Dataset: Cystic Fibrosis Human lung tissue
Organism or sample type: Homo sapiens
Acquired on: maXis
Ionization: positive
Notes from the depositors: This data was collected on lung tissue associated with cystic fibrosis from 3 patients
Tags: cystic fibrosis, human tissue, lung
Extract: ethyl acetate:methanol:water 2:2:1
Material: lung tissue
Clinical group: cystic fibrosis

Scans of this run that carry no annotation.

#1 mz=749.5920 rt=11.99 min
749.5903 <9.2>; 747.5910 <11.2>; 746.5882 <27.3>; 745.5880 <11.2>; 611.5416 <6.8>; 484.2849 <3.1>; 393.2992 <4.7>; 392.2944 <19.2>; 361.2743 <24.6>; 307.2977 <4.3>; 294.3183 <3.2>; 186.0779 <3.7>; 185.0751 <7.4>; 184.0737 <100.0>; 147.1163 <6.0>; 133.1048 <3.8>; 131.0886 <5.3>; 125.0032 <5.8>; 105.0728 <3.8>

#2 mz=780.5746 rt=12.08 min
780.5792 <7.8>; 778.5488 <7.3>; 387.2889 <5.6>; 186.0774 <4.4>; 185.0708 <13.2>; 184.0711 <100.0>

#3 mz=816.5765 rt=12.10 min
816.5769 <9.9>; 814.6459 <10.5>; 814.6066 <9.5>; 813.6051 <10.5>; 812.6061 <15.7>; 630.5526 <4.7>; 629.5300 <4.9>; 364.2932 <8.8>; 363.2829 <5.9>; 362.2733 <7.6>; 361.2727 <24.3>; 340.2888 <18.4>; 339.2866 <44.6>; 337.2679 <8.3>; 203.1804 <7.2>; 186.0734 <11.4>; 185.0738 <21.8>; 184.0717 <100.0>; 133.0997 <6.0>; 125.0005 <9.2>

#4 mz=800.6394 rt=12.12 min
800.6342 <6.3>; 798.6029 <13.8>; 797.6219 <11.3>; 796.6156 <17.0>; 365.2721 <4.4>; 340.2872 <4.6>; 195.0009 <9.0>; 185.0736 <18.1>; 184.0732 <100.0>

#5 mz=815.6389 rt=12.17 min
815.6414 <3.3>; 813.6700 <4.0>; 813.6096 <15.8>; 812.6144 <22.4>; 811.6071 <23.3>; 629.5419 <2.5>; 627.5145 <2.5>; 624.5031 <2.6>; 623.5020 <2.6>; 387.2908 <2.7>; 362.2729 <3.3>; 361.2755 <7.5>; 340.2915 <5.2>; 339.2932 <10.7>; 203.1779 <2.3>; 186.0780 <8.2>; 185.0771 <19.9>; 184.0735 <100.0>; 125.0008 <2.7>

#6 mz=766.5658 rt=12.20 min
766.5584 <5.7>; 764.6055 <6.1>; 763.5971 <6.3>; 762.5958 <8.8>; 575.4894 <4.0>; 574.5036 <7.4>; 459.2568 <3.3>; 408.2529 <3.2>; 341.2968 <3.9>; 339.2877 <7.4>; 338.2845 <5.7>; 337.2743 <14.6>; 313.2722 <9.5>; 312.2643 <4.1>; 311.2571 <11.4>; 237.2262 <4.5>; 186.0737 <5.6>; 185.0757 <3.8>; 184.0742 <100.0>

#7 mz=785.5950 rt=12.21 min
785.5906 <10.9>; 783.5757 <5.3>; 782.5790 <4.8>; 734.5687 <2.8>; 599.5011 <8.2>; 597.5113 <3.6>; 577.5084 <3.2>; 339.2939 <9.4>; 337.2744 <6.4>; 185.0788 <5.7>; 184.0746 <100.0>; 149.1301 <4.1>; 146.9829 <5.7>; 125.0019 <6.8>

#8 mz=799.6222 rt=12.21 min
799.6114 <5.9>; 797.6326 <16.8>; 796.6283 <34.0>; 796.5175 <5.0>; 795.6178 <7.2>; 339.2982 <5.5>; 186.0768 <5.0>; 185.0769 <12.2>; 184.0741 <100.0>

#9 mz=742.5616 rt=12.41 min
742.5682 <5.6>; 603.5328 <4.9>; 598.4822 <4.4>; 551.4883 <5.2>; 550.4874 <17.7>; 549.4841 <22.9>; 194.9994 <3.9>; 184.0727 <100.0>; 146.9807 <4.8>; 137.1315 <4.0>; 124.9969 <6.3>

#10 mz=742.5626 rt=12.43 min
742.5734 <4.4>; 599.4896 <3.1>; 598.4886 <2.9>; 551.4938 <7.8>; 550.4885 <13.7>; 549.4854 <19.4>; 194.9989 <9.4>; 185.0751 <8.0>; 184.0728 <100.0>; 124.9991 <3.1>; 104.1050 <4.4>

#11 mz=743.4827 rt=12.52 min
734.5617 <2.8>; 551.4841 <3.3>; 550.4896 <5.4>; 194.9965 <5.7>; 185.0756 <3.9>; 184.0719 <100.0>; 98.9895 <4.7>

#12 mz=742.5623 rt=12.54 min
742.5606 <8.3>; 734.5609 <4.7>; 551.4923 <5.4>; 550.4852 <14.6>; 549.4811 <13.7>; 195.0019 <8.2>; 184.0720 <100.0>; 125.0013 <4.7>

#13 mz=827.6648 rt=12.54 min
827.6724 <5.2>; 185.0755 <8.9>; 184.0714 <100.0>; 124.9975 <5.4>

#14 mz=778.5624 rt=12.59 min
776.5179 <6.2>; 775.5898 <6.5>; 774.6211 <4.4>; 599.5073 <5.9>; 445.1203 <6.9>; 371.1021 <11.1>; 359.0375 <4.7>; 356.0664 <6.0>; 185.0753 <10.7>; 184.0720 <100.0>; 146.9811 <14.2>

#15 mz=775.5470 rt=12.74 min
773.6266 <11.8>; 772.6175 <12.2>; 631.5918 <7.3>; 601.5187 <5.3>; 340.2906 <5.5>; 339.2912 <9.6>; 185.0784 <12.7>; 184.0719 <100.0>; 124.9983 <6.1>

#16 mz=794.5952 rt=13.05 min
794.5902 <17.6>; 792.5535 <9.2>; 606.5363 <8.2>; 605.5397 <8.2>; 603.5117 <5.5>; 602.5232 <13.3>; 601.5143 <16.6>; 341.3009 <11.8>; 340.2908 <23.0>; 339.2853 <75.2>; 338.2752 <11.5>; 337.2672 <22.6>; 195.0000 <5.9>; 185.0736 <8.1>; 184.0714 <100.0>

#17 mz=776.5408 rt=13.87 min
773.6281 <5.0>; 773.5211 <3.9>; 772.5984 <6.9>; 772.5101 <8.0>; 341.2931 <4.2>; 185.0779 <7.9>; 184.0709 <100.0>; 146.9808 <5.2>

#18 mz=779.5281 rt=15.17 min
600.5051 <3.9>; 599.5038 <10.9>; 598.5350 <2.8>; 595.4612 <5.3>; 578.5264 <4.0>; 577.5188 <6.6>; 573.4842 <4.0>; 439.2220 <3.3>; 185.0777 <3.1>; 184.0733 <100.0>; 158.9653 <5.7>; 149.1294 <3.5>; 146.9804 <51.1>; 124.9971 <5.5>

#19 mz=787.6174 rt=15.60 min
787.6189 <11.8>; 785.5812 <3.2>; 784.5878 <5.7>; 783.5806 <4.0>; 603.5444 <3.7>; 339.2988 <3.4>; 186.0793 <3.0>; 185.0799 <8.4>; 184.0758 <100.0>; 125.0038 <3.1>

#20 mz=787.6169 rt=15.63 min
787.6133 <14.8>; 784.6012 <5.3>; 783.5856 <7.1>; 185.0786 <6.7>; 184.0764 <100.0>; 125.0034 <3.5>

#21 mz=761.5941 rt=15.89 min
761.5908 <13.4>; 757.5632 <3.7>; 185.0776 <4.7>; 184.0751 <100.0>; 125.0006 <2.5>

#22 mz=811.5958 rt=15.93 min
811.5881 <7.0>; 809.5728 <10.3>; 808.5704 <17.3>; 807.5635 <9.4>; 756.5493 <2.0>; 186.0775 <3.4>; 185.0739 <11.1>; 184.0712 <100.0>; 166.0591 <2.0>; 124.9992 <7.0>

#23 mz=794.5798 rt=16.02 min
794.5814 <18.0>; 792.5835 <20.3>; 790.5667 <4.1>; 782.5430 <6.9>; 725.5791 <5.0>; 651.5582 <5.9>; 606.5504 <7.5>; 605.5374 <7.4>; 603.5236 <5.0>; 339.2842 <4.9>; 185.0769 <10.7>; 184.0731 <100.0>; 146.9783 <5.9>; 124.9981 <5.1>

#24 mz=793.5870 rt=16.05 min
793.5938 <15.3>; 791.5637 <4.4>; 790.5750 <3.9>; 783.5753 <9.0>; 603.5300 <6.8>; 353.2873 <3.9>; 340.2870 <5.5>; 339.2874 <4.3>; 185.0753 <12.2>; 184.0724 <100.0>; 146.9793 <6.8>; 125.0010 <8.2>

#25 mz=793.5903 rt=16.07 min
793.5832 <15.9>; 790.5804 <3.2>; 783.5631 <6.8>; 782.5726 <6.5>; 734.5728 <3.3>; 606.5524 <3.3>; 605.5430 <5.7>; 604.5404 <4.7>; 603.5294 <6.9>; 542.4882 <5.9>; 340.2933 <2.9>; 339.2947 <3.6>; 186.0711 <4.0>; 185.0714 <11.3>; 184.0720 <100.0>; 124.9982 <5.6>

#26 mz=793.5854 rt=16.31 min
793.5788 <9.2>; 791.5590 <9.6>; 790.5673 <8.2>; 783.5629 <4.5>; 782.5585 <11.5>; 621.4896 <4.4>; 606.5455 <5.9>; 605.5504 <6.8>; 603.5223 <6.5>; 186.0785 <4.5>; 185.0726 <4.2>; 184.0721 <100.0>; 146.9826 <4.8>; 124.9964 <5.0>

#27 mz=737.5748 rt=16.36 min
735.5667 <24.4>; 734.5618 <32.9>; 733.5532 <6.2>; 186.0748 <5.3>; 185.0746 <9.6>; 184.0719 <100.0>; 124.9990 <3.6>

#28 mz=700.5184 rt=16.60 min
700.5232 <5.0>; 364.2542 <5.0>; 185.0780 <8.4>; 184.0720 <100.0>

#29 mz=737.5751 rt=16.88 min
735.5696 <15.8>; 734.5663 <26.4>; 733.5558 <24.6>; 186.0757 <5.7>; 185.0761 <18.1>; 184.0737 <100.0>; 125.0005 <3.4>

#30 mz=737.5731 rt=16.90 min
735.5676 <14.3>; 734.5638 <31.1>; 733.5561 <22.1>; 186.0774 <6.0>; 185.0753 <13.4>; 184.0731 <100.0>; 124.9998 <5.3>
